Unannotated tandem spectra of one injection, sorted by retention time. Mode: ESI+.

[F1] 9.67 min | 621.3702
61.9970 4
129.1019 5
164.1319 1
166.1552 3
184.1695 41
185.1743 2
271.1743 1
298.1999 23
368.1943 4
461.1431 2
462.7853 3
467.3435 10
468.3445 2
470.8469 2
505.7880 3
520.5796 2
554.8268 3
574.8253 1
582.7658 2
603.8390 5
617.8141 3
617.8395 1
621.3700 100

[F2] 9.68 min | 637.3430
184.1686 18
212.2586 4
263.8387 3
279.1277 2
281.9870 5
298.1978 3
400.2706 7
414.1386 2
457.7814 1
461.0482 1
467.3386 6
467.4866 1
468.2690 3
483.0935 2
572.7598 5
583.6768 4
595.7663 2
622.1125 2
622.7465 3
637.3433 100

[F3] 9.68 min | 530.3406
170.1530 100
170.1988 4
193.1183 21
249.0777 21
258.0765 37
260.1303 5
304.1953 10
304.2144 5
316.0558 10
374.9940 16
386.2739 23
386.7127 34
395.9718 10
404.0583 4
417.1523 8
419.9774 4
423.1418 6
439.3239 5
440.6785 26
444.8520 18
448.8050 4
451.3082 21
452.3114 7
453.3312 26
455.3349 10
459.0473 8
467.3438 18
467.4186 7
467.4514 8
468.3452 26
477.9193 24
487.3648 22
491.3058 4
494.8780 25
502.1822 7
530.3466 14

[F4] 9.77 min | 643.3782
66.9808 4
80.9464 16
102.0933 13
140.1447 3
184.8546 3
282.2279 4
309.2768 3
313.7976 8
342.1873 10
342.2107 7
348.2563 6
367.2546 16
454.2967 14
471.1973 14
498.5067 13
510.9259 8
517.3458 16
533.8717 12
544.8722 9
576.1180 9
576.8154 3
585.3690 15
613.8445 4
616.4528 4
627.3834 5
628.3847 3
643.3800 100

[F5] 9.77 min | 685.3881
81.0689 7
81.0827 2
116.0724 8
122.9995 2
123.1156 12
123.1384 2
163.1292 4
202.1035 15
221.2109 2
284.1868 27
284.2519 2
342.0592 1
402.2046 8
415.9503 11
430.7038 6
485.2819 8
485.4379 1
504.2375 11
525.8521 6
549.8443 8
550.0261 2
550.0566 5
554.1049 1
574.0464 1
586.3723 4
587.8853 2
598.0953 2
603.5870 6
621.6874 5
632.7266 2
639.5974 1
668.7471 1
676.9194 2
683.0641 2
685.3911 100

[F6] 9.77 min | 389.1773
64.0440 7
81.0682 12
82.9430 18
84.0791 28
94.0620 16
102.0927 23
107.0828 8
111.0423 7
115.0661 35
123.1141 26
139.0740 12
154.9977 7
168.0672 13
171.1244 32
181.0487 7
181.1199 19
182.1229 21
202.0325 7
204.9777 8
218.8594 17
224.1646 74
235.2140 7
239.0671 4
299.9619 4
302.1389 9
302.3718 5
303.1402 4
303.9724 17
304.1913 5
311.7717 7
313.2464 56
313.2674 29
313.9337 7
314.2468 6
347.2322 5
389.1756 100

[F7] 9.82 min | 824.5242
80.9480 12
202.1117 13
202.1467 3
237.1152 4
255.0539 8
306.9800 2
341.3955 2
485.2777 8
498.8808 7
654.6789 7
665.0100 2
673.7505 13
681.7103 8
689.7245 7
690.6759 3
703.4476 2
705.6708 2
707.4946 10
730.3288 3
730.5165 3
743.7835 37
747.9692 18
758.7562 20
776.0568 3
781.6461 10
786.7644 10
787.3888 3
791.9863 14
792.0488 2
802.0775 5
810.3093 4
824.5203 100

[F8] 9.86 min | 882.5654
185.1676 2
303.2551 2
324.2127 3
372.8273 1
385.2695 2
385.3470 1
499.2966 10
555.1437 3
560.9677 2
669.4122 1
738.1992 2
783.8198 1
795.2250 3
817.1522 3
818.9918 2
828.2521 4
828.4163 9
829.2808 1
831.9214 1
838.6402 1
847.7300 4
860.5388 1
861.7186 2
864.8150 2
867.7158 2
869.3632 5
869.8955 3
873.8620 3
874.3468 4
877.1645 1
878.4569 2
882.5654 100

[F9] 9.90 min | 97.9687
63.9697 100
63.9905 11
84.5952 4

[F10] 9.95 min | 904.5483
166.1578 7
184.1658 3
240.1285 2
288.8599 2
298.2061 3
440.1284 2
566.8124 2
581.3705 3
607.2108 1
741.5494 1
750.5202 7
832.4787 2
839.0721 9
839.1828 1
845.4012 1
847.0461 5
847.3906 4
855.7028 5
864.6763 7
865.5295 1
866.3421 7
869.6290 2
870.8433 1
870.9957 2
876.7080 8
877.0361 7
885.9909 11
888.5056 3
888.8126 1
888.8900 3
890.1653 1
892.3252 2
898.3309 8
898.4359 1
904.5458 100

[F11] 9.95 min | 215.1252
87.1011 9
88.0759 5
96.9356 7
113.0163 17
118.0884 22
127.9800 4
137.0932 9
144.0992 29
154.9038 27
154.9363 5
155.0645 24
157.0712 6
176.9124 7
183.9814 10
215.1220 100

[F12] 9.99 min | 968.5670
62.9829 15
104.0345 6
202.1090 10
245.0691 2
317.3323 3
324.7611 1
349.0197 8
356.3010 4
363.7749 2
397.4247 2
412.0653 1
524.3162 16
524.3656 2
639.2278 1
794.5125 2
794.7361 2
803.1671 18
866.6867 1
867.3134 4
868.5436 2
883.5159 2
916.8021 11
925.7642 7
943.4940 4
946.1440 2
946.1782 1
950.9356 1
951.8585 5
968.5634 100

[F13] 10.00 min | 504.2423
74.9151 7
84.0776 14
123.1173 26
150.0866 20
162.0736 11
202.1046 27
213.8770 7
218.1948 7
220.0784 17
228.1208 12
238.1204 6
239.0855 46
239.7274 4
245.0745 22
246.1331 38
260.1139 14
284.1867 23
287.0097 6
302.1884 14
308.9785 16
340.8443 8
353.7459 10
370.8787 15
375.9193 6
384.7300 12
391.7448 8
399.2818 24
399.9521 9
411.3947 4
413.2751 25
428.9387 30
439.8058 12
445.2769 29
468.1474 23
468.3496 25
504.2389 100

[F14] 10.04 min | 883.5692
93.8816 4
184.1677 2
225.9265 2
299.2009 8
309.3007 3
386.2679 16
400.3754 1
487.0898 5
562.0641 4
584.3796 13
584.4825 1
619.8141 3
624.7850 4
670.4485 7
671.2407 4
715.3304 4
720.5464 2
726.4515 4
756.5836 4
794.4941 5
797.7882 5
815.3923 3
816.5270 20
830.9063 2
836.7916 3
844.0522 22
844.1279 5
846.8737 15
846.9712 1
847.0015 1
853.6403 8
858.6187 12
867.0143 4
868.2235 5
868.4512 3
883.5671 100

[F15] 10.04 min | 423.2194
96.0442 9
102.0906 6
130.0450 18
146.0278 25
175.1094 12
189.8233 9
202.2565 3
243.0405 14
249.0687 6
256.0777 10
276.1326 12
286.1846 34
286.2574 3
288.9197 11
292.1840 28
292.2513 1
302.1955 5
310.6667 2
349.2197 1
358.0039 3
363.1701 3
363.7196 4
377.9311 12
382.8423 4
391.1486 8
391.1899 30
391.2733 1
396.0376 4
402.4104 3
406.1125 13
423.2177 100

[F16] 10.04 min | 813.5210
96.9196 9
125.1195 11
168.0152 3
170.1534 12
203.1467 5
285.1902 10
288.1559 5
298.1810 2
310.9994 15
325.0559 5
342.2592 2
453.3283 20
498.1177 17
498.1964 1
521.9255 2
539.8890 2
551.9858 1
555.2857 2
585.3795 10
668.4420 17
698.7914 7
726.8058 7
733.7520 3
752.4933 2
753.4862 3
755.5035 5
756.7625 9
773.7619 26
773.8610 2
779.9206 8
786.1596 3
787.3889 7
787.5359 2
793.3387 3
797.5899 4
813.5243 100

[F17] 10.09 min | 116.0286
62.9259 3
62.9806 14
70.0643 100
70.0898 6
75.0026 94
75.0348 4

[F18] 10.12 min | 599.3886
63.0621 2
102.0908 15
103.0937 5
123.1188 3
123.1305 2
140.1407 6
160.0585 1
166.1579 2
167.1620 3
184.1647 1
202.1044 3
216.1219 10
284.1878 2
298.2022 8
300.1998 1
302.1913 2
303.1983 1
312.1163 1
319.2861 1
385.2680 2
398.2823 2
416.2261 2
418.7584 2
439.8681 4
467.3418 2
486.9243 7
493.8928 2
493.9221 3
520.6985 3
533.3784 1
536.6678 2
556.7396 3
567.3596 2
599.3873 100

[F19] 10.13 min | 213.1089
85.9614 82
99.0420 60
101.0248 100
101.0807 4
101.9379 19
126.0900 19
181.9862 62
182.0415 6

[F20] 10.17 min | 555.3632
140.1416 25
158.9640 3
159.0669 5
216.1228 100
226.9489 14
242.1348 6
284.1835 3
298.2012 35
341.2404 9
342.2438 12
376.7539 9
423.8246 5
424.3185 4
477.3424 8
479.8327 7
490.7362 16
493.0967 3
516.2194 4
517.3500 5
537.0993 7
555.3643 73

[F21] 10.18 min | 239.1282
74.0573 31
79.0520 43
81.9319 15
84.0788 70
84.1063 4
84.1202 3
84.9587 49
85.9289 7
94.0721 44
98.9280 7
102.0903 100
105.1155 15
105.1270 10
107.0734 47
108.0777 38
108.1026 5
135.8682 37
145.0491 59
145.0874 6
149.8613 20
151.0964 23
151.9198 16
152.0368 16
163.0035 25
163.9114 40
188.0910 34
193.1359 64
193.1608 15
197.8956 16
202.1050 36
207.0943 23
223.1769 19
239.1254 4

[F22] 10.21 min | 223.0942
81.0687 38
97.9432 67
102.0914 5
116.9159 38
116.9486 3
123.0779 15
133.9095 4
137.9667 100
141.9323 31
145.0492 52
145.0830 5
146.0529 37
149.0238 38
184.8806 10
205.0821 33

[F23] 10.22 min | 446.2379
62.0590 27
102.0914 100
103.0933 24
123.1146 27
123.1421 5
128.1053 5
136.1096 7
141.1461 11
143.0914 13
184.1691 24
202.1043 17
221.0357 9
244.1158 14
259.1689 11
316.1176 8
336.7643 8
360.9231 21
361.8636 3
363.9355 8
364.2591 8
414.2527 8
446.2365 63

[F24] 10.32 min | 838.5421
138.9050 3
141.0165 5
265.9605 8
298.1950 18
384.0754 5
449.8951 4
497.3685 13
527.8247 4
569.7204 10
581.3857 4
600.9722 10
706.4990 19
753.3652 8
763.7200 4
766.1448 3
776.9102 6
783.9550 8
793.5044 11
794.7928 11
801.2193 18
802.4178 4
813.5212 5
815.7153 9
827.6274 4
827.9084 34
832.7532 8
838.5373 100

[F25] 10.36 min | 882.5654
102.0916 42
284.7643 4
365.9187 5
516.2353 10
517.8600 19
581.8685 11
584.3409 7
646.3110 8
672.8149 14
680.8484 4
727.7785 14
727.8096 9
748.0430 18
748.0907 5
769.8362 9
778.6181 13
784.6708 4
786.9105 3
803.2363 28
820.2230 7
820.6160 24
820.9588 6
825.3333 24
834.4931 4
838.5217 43
838.5840 8
845.6412 27
846.2231 9
850.2420 48
850.3973 5
858.6009 7
865.7025 39
866.5344 8
882.5679 100

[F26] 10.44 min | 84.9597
61.9261 100
80.1571 70

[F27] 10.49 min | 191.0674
67.0557 10
95.0514 62
101.1150 84
104.9553 54
105.0042 3
108.0777 64
117.1287 14
122.9681 100
132.9010 48
148.0724 37

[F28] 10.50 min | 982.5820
81.0352 17
96.9210 13
202.9290 2
281.9336 4
281.9514 2
403.1648 1
440.7476 4
485.2819 3
650.8647 2
664.4271 1
780.0142 2
780.6652 8
795.5594 6
801.5235 2
808.0034 2
827.6224 2
850.2543 3
859.0682 3
862.5737 2
882.5312 2
890.8702 3
892.5807 2
899.6459 1
918.3887 2
920.4508 4
921.9149 3
934.2852 4
939.7527 6
942.1845 7
945.8466 2
952.8417 2
968.2191 5
968.5157 8
970.0413 2
973.3826 9
982.5833 100

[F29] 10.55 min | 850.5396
80.9534 2
111.0870 2
129.1002 7
181.0677 7
252.1233 1
285.1752 6
335.0969 11
335.1504 1
561.8551 1
567.3604 1
633.7859 2
669.1782 1
671.5055 3
674.8872 1
682.9205 4
705.3033 4
709.0662 2
736.5061 5
752.8961 6
753.8672 2
768.4602 2
784.2298 2
784.8904 3
787.3403 3
789.7271 4
796.0733 8
798.3148 4
798.3424 2
798.9055 1
799.5079 7
804.8339 1
814.8214 3
833.6718 2
834.4752 3
847.4269 2
850.5403 100

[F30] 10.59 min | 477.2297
72.0778 2
81.0688 2
123.1184 3
124.1076 4
124.1184 3
125.0944 2
141.0879 3
152.0536 3
158.1146 2
165.1103 3
181.0718 2
184.1671 4
216.1237 15
244.1191 4
266.1839 2
284.6860 4
285.1813 5
291.1970 2
298.2008 4
299.0292 2
301.0400 2
334.7216 2
335.2218 4
354.7425 6
368.2548 3
371.7906 2
384.7595 3
385.7359 3
387.2816 4
393.0345 2
411.7697 4
412.2803 3
441.2764 3
443.7709 4
455.7887 2
477.2297 100

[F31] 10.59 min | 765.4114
123.1152 9
129.9843 7
166.1603 7
189.9601 3
192.8141 2
217.0713 2
298.2031 11
299.7872 3
329.3792 3
337.2874 2
367.3190 2
470.4699 2
474.6837 3
498.2068 2
520.2585 2
554.0906 5
564.1576 4
581.3727 9
581.4885 2
582.1312 2
629.9319 10
632.6303 2
646.8432 8
655.0190 4
683.0339 13
686.4080 3
687.9025 3
690.5500 3
692.5349 4
704.4309 13
715.5672 3
723.6389 4
729.9045 3
749.7095 8
761.9424 2
765.4108 100

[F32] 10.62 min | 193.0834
61.0115 7
70.0639 20
91.0540 100
91.0797 8
91.1093 4
93.0682 18
96.9943 48
97.0284 5
153.9089 28
157.1876 11
176.1213 20

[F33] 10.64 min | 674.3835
80.9478 19
109.0646 11
142.1227 8
163.0204 4
165.0476 5
170.1527 10
174.8941 8
175.1577 4
183.1613 45
184.1671 18
282.1644 8
284.1786 7
298.1958 14
329.2091 5
382.2616 5
386.2605 3
401.0481 5
401.1920 6
404.7451 8
410.2915 12
440.9666 3
452.1930 3
456.2264 5
485.2871 6
500.2986 6
551.0639 8
563.9457 3
566.1176 7
598.3809 14
598.4072 7
599.0660 4
609.1915 7
610.3585 4
610.9691 4
638.4262 10
674.3806 100

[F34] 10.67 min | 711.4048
80.9462 6
90.9743 7
123.1140 2
166.9215 1
221.7778 2
346.1458 9
346.1869 1
373.6639 1
379.0684 4
391.0314 8
395.0620 2
460.0318 3
461.3565 1
500.8556 3
531.2832 3
533.4727 2
547.3569 9
555.7390 4
570.2328 6
586.4692 5
612.0529 8
623.2083 5
629.3300 13
636.3547 3
637.6878 2
641.0942 3
647.3191 20
647.9234 9
648.9689 4
680.9570 4
685.8264 8
706.4977 6
708.8052 3
711.4050 100

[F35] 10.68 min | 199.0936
69.9878 86
70.0260 3
73.9362 63
73.9610 4
73.9875 3
85.0635 83
85.1079 5
86.1170 8
87.9611 47
87.9916 3
88.0757 100
88.1106 8
96.9607 73
102.0861 38
102.9475 22
103.0561 41
103.0745 17
108.0439 90
108.0871 27
113.9618 5
138.0427 78
139.0946 5
142.1568 72
145.0450 36

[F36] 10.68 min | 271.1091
83.0504 30
83.0757 4
83.0884 3
115.0661 100
115.1120 8
115.1206 4
129.1318 7
139.9901 12
141.9749 41
143.0947 50
143.1453 4
145.0509 71
160.9308 47
160.9529 7
170.0797 18
186.1258 54
186.1860 6
186.9846 5
202.1101 25
215.2733 4
255.1295 33
255.9559 11
263.0855 8

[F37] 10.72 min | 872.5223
79.9289 4
112.8955 26
112.9393 2
184.0857 2
221.2042 2
233.0747 4
341.1455 2
390.9926 3
408.4657 4
590.3391 3
600.1668 4
600.4830 3
694.2664 2
694.6029 10
700.7928 6
718.8818 2
754.7187 1
756.4705 29
756.5931 2
758.0901 7
759.1503 2
770.8309 6
774.4085 7
784.0133 22
788.8343 2
789.6743 4
800.3427 13
800.8047 12
811.1280 6
827.4626 2
835.9399 4
850.5292 8
854.3094 9
870.0095 7
872.5231 100

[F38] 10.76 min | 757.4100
90.9756 9
160.0407 3
216.1260 28
276.1419 3
449.1034 2
499.2883 7
544.6547 2
546.2934 5
572.7100 3
572.7996 5
573.3423 4
581.3788 7
600.2185 3
646.5052 3
666.7775 4
674.8264 12
684.7933 7
705.5141 11
724.7530 3
725.3466 4
725.9430 3
739.7230 7
741.4162 4
753.0031 2
757.4070 100

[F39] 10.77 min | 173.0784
72.9371 38
72.9587 4
81.0331 27
84.9562 7
85.9454 35
90.9024 94
90.9433 6
90.9865 5
92.8998 21
96.9604 100
100.9334 84
101.9412 53
102.9466 41
130.9389 8
136.8976 19
146.0715 60
146.1189 5

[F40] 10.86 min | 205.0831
62.9986 76
63.0280 4
73.0279 86
73.0715 4
79.9809 100
124.9621 51
126.0377 64
126.0782 5
197.8146 36

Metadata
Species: Homo sapiens
MS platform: 6540 Q-TOF LC/MS
Run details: treatment: unstimulated control; time: 16 h; material: MAIT cells (CD161+ TCR Va7.2+), intracellular extract
Data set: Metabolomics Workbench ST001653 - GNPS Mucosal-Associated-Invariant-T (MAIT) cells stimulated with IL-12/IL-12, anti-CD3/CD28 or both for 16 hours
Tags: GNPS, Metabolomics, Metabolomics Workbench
